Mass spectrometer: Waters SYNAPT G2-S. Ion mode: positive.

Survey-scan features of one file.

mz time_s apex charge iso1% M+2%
521.381 8 2.8e2 - - -
213.014 9 2.1e2 - - -
205.159 10 4.3e2 - - -
289.154 10 3.1e2 - - -
648.561 10 2.4e2 - - -
496.266 13 5.0e2 - - -
114.102 13 4.2e2 - - -
220.061 13 2.8e2 - - -
147.032 13 2.5e2 - - -
137.082 14 3.5e2 - - -
647.555 14 3.4e2 - - -
194.007 14 2.6e2 - - -
250.070 14 2.4e2 - - -
208.943 14 2.3e2 - - -
117.070 15 2.5e2 - - -
437.232 16 3.2e2 - - -
306.851 17 5.7e2 - - -
678.368 17 3.1e2 - - -
232.063 17 2.6e2 - - -
292.071 17 2.1e2 - - -
465.007 22 3.5e3 - - -
283.446 22 1.6e3 - - -
305.247 22 1.3e3 - - -
305.761 22 1.1e3 - - -
305.662 22 1.0e3 - - -
321.064 23 5.7e4 1 17 9
113.964 23 2.4e4 1 4 6
397.103 23 2.1e4 1 21 -
339.098 23 1.1e4 1 19 -
131.930 23 1.0e4 - - -
131.974 23 9.3e3 - - -
297.123 23 5.1e3 1 24 -
665.133 23 5.0e3 1 34 90
149.940 23 4.9e3 - - -
291.196 23 4.3e3 - - -
373.004 23 4.3e3 - - -
72.937 23 4.1e3 - - -
133.927 23 3.9e3 - - -
128.951 23 3.9e3 - - -
451.020 23 3.3e3 - - -
